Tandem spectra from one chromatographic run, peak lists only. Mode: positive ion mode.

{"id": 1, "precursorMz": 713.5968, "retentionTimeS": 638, "peaks": [[383.3420, 4], [384.3263, 99], [385.3297, 28], [386.3347, 5], [401.3528, 100], [402.3562, 30], [403.3621, 5], [713.5967, 14]]}

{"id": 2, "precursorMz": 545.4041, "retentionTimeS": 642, "peaks": [[123.0401, 2], [193.0819, 2], [195.0954, 2], [197.0790, 2], [209.0800, 3], [223.0966, 3], [543.4046, 3], [543.4378, 3], [543.4749, 3], [545.4030, 100]]}

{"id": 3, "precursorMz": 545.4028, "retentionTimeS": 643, "peaks": [[123.0433, 4], [137.0562, 2], [181.0853, 2], [197.0775, 2], [209.0832, 4], [543.3176, 3], [543.4003, 5], [543.4443, 4], [543.4882, 3], [545.4033, 100]]}

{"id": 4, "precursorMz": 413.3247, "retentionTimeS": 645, "peaks": [[123.0433, 5], [179.0714, 4], [181.0842, 4], [197.0833, 4], [209.0787, 4], [223.0966, 5], [237.1103, 5], [325.1622, 4], [411.2040, 4], [413.3245, 100]]}

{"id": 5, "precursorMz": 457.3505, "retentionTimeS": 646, "peaks": [[121.0612, 3], [123.0400, 4], [137.0576, 7], [181.0807, 5], [197.0784, 5], [209.0799, 4], [211.0958, 3], [237.1115, 3], [325.1624, 4], [457.3506, 100]]}

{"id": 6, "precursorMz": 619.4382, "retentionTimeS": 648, "peaks": [[123.0418, 4], [209.0812, 3], [211.0961, 2], [477.9887, 2], [616.5324, 3], [617.3364, 2], [617.4296, 3], [617.4814, 2], [617.5485, 2], [619.4399, 100]]}

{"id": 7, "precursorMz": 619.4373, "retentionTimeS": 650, "peaks": [[123.0406, 3], [137.0574, 3], [193.0821, 2], [197.0808, 3], [260.8796, 3], [540.0027, 3], [617.4371, 3], [617.4728, 3], [617.5524, 2], [619.4364, 100]]}

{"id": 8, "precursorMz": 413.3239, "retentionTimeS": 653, "peaks": [[123.0426, 7], [137.0579, 2], [164.0791, 2], [193.0831, 2], [209.0782, 7], [223.0943, 3], [251.0918, 3], [255.1166, 4], [411.2346, 2], [413.3241, 100]]}

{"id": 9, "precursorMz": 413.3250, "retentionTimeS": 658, "peaks": [[123.0425, 7], [181.0848, 3], [197.0796, 4], [209.0820, 8], [223.0945, 2], [237.1158, 3], [255.1236, 4], [267.1287, 3], [283.1186, 3], [413.3255, 100]]}

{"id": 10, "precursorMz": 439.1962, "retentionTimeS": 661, "peaks": [[121.0629, 55], [123.0421, 100], [179.0675, 54], [181.0846, 43], [209.0809, 64], [223.0931, 31], [237.1096, 33], [309.1358, 32], [365.1638, 31], [437.2204, 43]]}

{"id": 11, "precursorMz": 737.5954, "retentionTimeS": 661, "peaks": [[123.0417, 2], [193.0841, 2], [197.0770, 1], [209.0805, 2], [267.1206, 1], [295.1548, 1], [381.1849, 1], [735.4832, 2], [735.5754, 4], [737.5945, 100]]}

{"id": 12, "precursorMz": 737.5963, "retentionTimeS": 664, "peaks": [[123.0416, 19], [179.0679, 9], [209.0793, 15], [223.0941, 9], [253.1040, 9], [341.1592, 12], [381.1868, 10], [735.4767, 19], [735.5805, 23], [737.5914, 100]]}

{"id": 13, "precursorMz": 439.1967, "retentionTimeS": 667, "peaks": [[121.0632, 84], [123.0414, 100], [179.0701, 66], [179.1038, 48], [209.0804, 77], [235.1304, 69], [237.1121, 85], [249.1126, 79], [267.1183, 82], [437.2436, 79]]}

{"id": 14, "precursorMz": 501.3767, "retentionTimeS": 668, "peaks": [[123.0417, 5], [137.0579, 3], [181.0833, 3], [195.1021, 2], [197.0778, 5], [223.0970, 3], [235.1314, 3], [237.1112, 3], [251.1268, 2], [501.3758, 100]]}

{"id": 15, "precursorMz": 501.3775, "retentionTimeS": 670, "peaks": [[123.0416, 3], [137.0575, 4], [181.0852, 3], [209.0796, 2], [237.1095, 2], [253.1059, 3], [255.1161, 2], [369.1908, 2], [499.3655, 2], [501.3777, 100]]}

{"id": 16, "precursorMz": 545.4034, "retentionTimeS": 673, "peaks": [[123.0423, 4], [181.0819, 4], [195.1028, 2], [197.0821, 3], [235.1324, 3], [237.1071, 3], [309.1695, 2], [543.3271, 2], [543.4420, 3], [545.4039, 100]]}

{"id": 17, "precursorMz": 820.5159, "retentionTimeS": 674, "peaks": [[418.3082, 100], [419.3120, 30], [436.3206, 7], [454.2831, 4], [748.5648, 19], [749.5662, 9], [784.5384, 9], [785.5394, 4], [786.5375, 4]]}

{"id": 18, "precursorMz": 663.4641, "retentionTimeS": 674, "peaks": [[123.0416, 5], [163.0725, 2], [181.0796, 3], [237.1097, 3], [253.1072, 2], [329.1588, 2], [661.3622, 2], [661.4103, 3], [661.5624, 3], [663.4631, 100]]}

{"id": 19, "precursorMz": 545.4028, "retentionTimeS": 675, "peaks": [[123.0410, 2], [137.0601, 2], [181.0842, 3], [195.0966, 3], [197.0790, 3], [209.0794, 2], [221.1147, 2], [267.1195, 3], [543.3569, 2], [545.4015, 100]]}

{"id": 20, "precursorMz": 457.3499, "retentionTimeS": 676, "peaks": [[121.0627, 3], [123.0418, 6], [137.0587, 2], [165.0533, 2], [181.0826, 4], [197.0777, 4], [209.0787, 4], [267.1229, 2], [455.2256, 2], [457.3498, 100]]}

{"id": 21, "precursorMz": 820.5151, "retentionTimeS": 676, "peaks": [[418.3080, 100], [419.3118, 27], [420.3164, 4], [436.3191, 7], [454.2842, 8], [748.5630, 19], [749.5629, 12], [784.5402, 13], [785.5407, 7], [786.5446, 5]]}

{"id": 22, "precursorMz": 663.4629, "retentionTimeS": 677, "peaks": [[123.0419, 4], [197.0809, 2], [237.1129, 2], [255.1184, 3], [295.1504, 2], [307.1143, 2], [323.1418, 2], [661.4508, 3], [661.4939, 3], [663.4643, 100]]}

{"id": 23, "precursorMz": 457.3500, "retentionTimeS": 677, "peaks": [[123.0413, 4], [137.0612, 3], [165.0522, 3], [181.0866, 3], [183.0632, 3], [197.0789, 3], [209.0783, 3], [237.1114, 3], [455.3349, 3], [457.3501, 100]]}

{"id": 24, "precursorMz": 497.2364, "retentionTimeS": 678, "peaks": [[123.0415, 100], [181.0808, 47], [193.0831, 44], [195.1002, 52], [209.0772, 48], [235.1284, 46], [237.1122, 52], [251.1244, 48], [267.1180, 45], [495.2528, 38]]}

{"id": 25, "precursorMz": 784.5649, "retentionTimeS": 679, "peaks": [[123.0415, 1], [181.0811, 1], [209.0824, 1], [223.0936, 1], [237.1103, 1], [251.1265, 1], [253.1059, 1], [418.3087, 1], [781.5294, 1], [784.5650, 100]]}

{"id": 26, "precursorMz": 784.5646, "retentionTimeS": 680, "peaks": [[123.0410, 2], [181.0821, 2], [195.1031, 2], [223.0968, 2], [237.1115, 2], [253.1102, 2], [255.1211, 2], [418.3051, 2], [781.5386, 2], [784.5640, 100]]}

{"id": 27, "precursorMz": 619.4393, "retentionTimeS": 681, "peaks": [[123.0405, 4], [137.0568, 2], [181.0826, 1], [193.0835, 3], [223.0938, 1], [303.1203, 2], [329.1602, 2], [540.0125, 3], [617.4177, 3], [619.4396, 100]]}

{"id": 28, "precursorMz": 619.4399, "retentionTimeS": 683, "peaks": [[123.0423, 3], [181.0842, 2], [197.0807, 2], [209.0756, 2], [295.1465, 1], [329.1638, 2], [540.0128, 2], [616.5388, 2], [617.4201, 3], [619.4391, 100]]}

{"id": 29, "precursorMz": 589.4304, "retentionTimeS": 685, "peaks": [[179.0696, 4], [181.0851, 3], [193.0840, 2], [197.0803, 3], [587.3528, 2], [587.3837, 2], [587.4446, 3], [587.4879, 3], [587.5448, 4], [589.4310, 100]]}

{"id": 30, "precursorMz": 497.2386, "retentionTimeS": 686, "peaks": [[123.0434, 100], [137.0566, 38], [181.0842, 75], [193.0849, 38], [195.1011, 50], [209.0790, 63], [237.1098, 47], [251.1333, 31], [295.1554, 46], [497.2375, 53]]}

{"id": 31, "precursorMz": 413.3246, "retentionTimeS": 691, "peaks": [[181.0818, 4], [183.0648, 2], [197.0798, 4], [209.0792, 6], [223.0939, 7], [251.0891, 3], [251.1315, 3], [267.1228, 2], [411.1969, 2], [413.3254, 100]]}

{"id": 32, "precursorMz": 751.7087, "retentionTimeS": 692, "peaks": [[123.0408, 3], [181.0856, 1], [193.0850, 1], [195.1008, 1], [235.1304, 1], [251.0887, 1], [409.2195, 2], [420.3242, 3], [749.5112, 2], [751.7081, 100]]}

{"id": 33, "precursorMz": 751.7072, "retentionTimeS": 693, "peaks": [[123.0429, 2], [179.0683, 1], [197.0782, 1], [255.1176, 1], [329.1571, 1], [381.2008, 1], [420.3233, 1], [749.4859, 1], [749.5426, 1], [751.7076, 100]]}

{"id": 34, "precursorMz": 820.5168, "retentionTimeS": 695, "peaks": [[418.3089, 100], [419.3125, 30], [436.3191, 11], [454.2849, 10], [748.5638, 38], [749.5662, 18], [750.5715, 5], [784.5415, 10], [785.5433, 5]]}

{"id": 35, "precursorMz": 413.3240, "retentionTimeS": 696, "peaks": [[115.1241, 3], [121.0632, 3], [123.0413, 7], [179.0687, 5], [181.0837, 3], [209.0773, 7], [255.1220, 3], [267.1190, 3], [411.2747, 3], [413.3253, 100]]}

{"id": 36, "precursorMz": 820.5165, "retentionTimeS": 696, "peaks": [[418.3088, 100], [419.3118, 29], [436.3198, 8], [454.2843, 6], [748.5640, 32], [749.5667, 19], [784.5409, 7], [785.5471, 4]]}

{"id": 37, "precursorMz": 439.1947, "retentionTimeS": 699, "peaks": [[123.0442, 70], [137.0582, 44], [163.0767, 42], [181.0839, 100], [209.0780, 46], [223.0957, 45], [237.1091, 62], [251.1283, 42], [295.1562, 42], [437.2290, 54]]}

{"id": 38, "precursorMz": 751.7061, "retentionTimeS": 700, "peaks": [[123.0427, 1], [181.0857, 1], [193.0849, 1], [235.1315, 1], [267.1214, 1], [381.1934, 1], [749.4151, 1], [751.7067, 100]]}

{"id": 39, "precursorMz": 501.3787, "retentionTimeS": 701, "peaks": [[123.0429, 5], [181.0827, 4], [197.0772, 3], [209.0780, 1], [223.0944, 1], [237.1120, 4], [255.1176, 1], [295.1542, 3], [499.3630, 2], [501.3779, 100]]}

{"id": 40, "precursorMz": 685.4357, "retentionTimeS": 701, "peaks": [[685.4359, 100], [685.5756, 1]]}

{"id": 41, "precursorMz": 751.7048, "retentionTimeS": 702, "peaks": [[181.0853, 1], [223.0909, 1], [237.1104, 1], [293.1356, 1], [685.4368, 1], [748.6853, 1], [751.7047, 100]]}

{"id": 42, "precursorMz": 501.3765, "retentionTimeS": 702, "peaks": [[121.0610, 2], [123.0421, 4], [179.0680, 3], [181.0846, 6], [195.1010, 2], [209.0799, 2], [237.1096, 2], [255.1224, 2], [499.3582, 2], [501.3780, 100]]}

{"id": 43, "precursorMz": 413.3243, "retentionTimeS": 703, "peaks": [[123.0398, 4], [209.0805, 8], [217.1120, 3], [221.1151, 2], [223.0918, 3], [255.1201, 3], [267.1208, 3], [295.1531, 3], [411.1957, 4], [413.3242, 100]]}

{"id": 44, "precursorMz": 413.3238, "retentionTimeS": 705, "peaks": [[123.0407, 8], [137.0575, 3], [181.0823, 3], [195.1006, 4], [197.0788, 3], [209.0792, 5], [223.0937, 5], [255.1182, 3], [279.1556, 3], [413.3232, 100]]}

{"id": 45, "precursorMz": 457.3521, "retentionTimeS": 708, "peaks": [[121.0624, 3], [123.0419, 8], [137.0578, 2], [181.0814, 6], [193.0814, 4], [267.1217, 2], [269.1358, 3], [323.1458, 3], [455.2256, 3], [457.3519, 100]]}

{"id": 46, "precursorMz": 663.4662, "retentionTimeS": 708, "peaks": [[123.0439, 5], [181.0838, 3], [197.0806, 3], [237.1116, 3], [329.1570, 2], [335.1487, 2], [351.1778, 2], [661.4089, 2], [661.4540, 3], [663.4674, 100]]}

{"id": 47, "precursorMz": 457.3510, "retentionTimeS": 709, "peaks": [[123.0430, 5], [137.0570, 4], [181.0832, 4], [193.0852, 3], [197.0794, 4], [209.0820, 4], [237.1129, 3], [295.1530, 3], [325.1611, 2], [457.3510, 100]]}

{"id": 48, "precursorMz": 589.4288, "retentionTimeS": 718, "peaks": [[123.0433, 5], [137.0583, 3], [181.0827, 1], [197.0744, 2], [255.1221, 2], [587.2967, 2], [587.3641, 2], [587.4161, 4], [587.4879, 2], [589.4288, 100]]}

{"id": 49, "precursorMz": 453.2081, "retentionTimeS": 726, "peaks": [[123.0418, 74], [137.0559, 68], [193.0835, 71], [197.0782, 64], [209.0761, 72], [223.0929, 100], [237.1093, 56], [267.1214, 69], [323.1411, 53], [451.1934, 79]]}

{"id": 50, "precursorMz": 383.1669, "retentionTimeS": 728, "peaks": [[121.0614, 73], [123.0417, 99], [137.0563, 100], [165.0513, 73], [181.0808, 77], [193.0849, 71], [209.0758, 76], [237.1091, 66], [255.1192, 88], [381.1868, 88]]}

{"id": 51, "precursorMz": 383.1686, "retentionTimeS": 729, "peaks": [[121.0616, 33], [123.0411, 100], [137.0574, 74], [179.1035, 30], [181.0849, 30], [209.0810, 39], [223.0927, 40], [237.1096, 31], [255.1184, 65], [381.1863, 43]]}

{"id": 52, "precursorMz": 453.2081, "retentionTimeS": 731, "peaks": [[121.0639, 35], [137.0584, 42], [163.0724, 35], [209.0788, 100], [223.0937, 44], [237.1101, 38], [249.1126, 43], [323.1453, 37], [451.2236, 45], [453.2073, 69]]}

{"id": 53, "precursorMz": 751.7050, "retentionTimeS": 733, "peaks": [[123.0435, 1], [132.9861, 1], [195.0970, 1], [197.0785, 1], [265.1010, 1], [267.1210, 1], [271.1175, 1], [367.1751, 1], [749.6983, 1], [751.7044, 100]]}

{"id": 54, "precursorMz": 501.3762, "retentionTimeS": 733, "peaks": [[123.0413, 8], [137.0596, 4], [181.0831, 5], [195.0993, 3], [197.0781, 4], [255.1231, 4], [295.1528, 2], [499.2487, 3], [499.3560, 3], [501.3751, 100]]}

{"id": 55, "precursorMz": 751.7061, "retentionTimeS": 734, "peaks": [[123.0431, 1], [137.0588, 1], [197.0806, 1], [235.1313, 1], [307.1473, 1], [323.1422, 1], [365.2029, 1], [749.4865, 1], [749.6829, 2], [751.7054, 100]]}

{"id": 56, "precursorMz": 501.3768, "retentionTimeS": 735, "peaks": [[123.0415, 7], [158.9656, 3], [181.0833, 4], [195.1018, 3], [223.0939, 3], [235.1342, 2], [237.1092, 5], [253.1006, 3], [295.1552, 3], [501.3783, 100]]}

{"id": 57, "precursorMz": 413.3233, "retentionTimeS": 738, "peaks": [[123.0423, 8], [135.0775, 3], [195.0970, 5], [209.0791, 5], [221.1219, 4], [223.0936, 7], [297.1307, 3], [413.3223, 100]]}

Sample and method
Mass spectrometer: maXis
Run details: method: LC-MS/MS positive mode, maXis Q-ToF; run type: standard; material: synthetic N-acyl amide mixture from C22:5 fatty acid
Study: Synthetic mixtures of acyl amides
MassIVE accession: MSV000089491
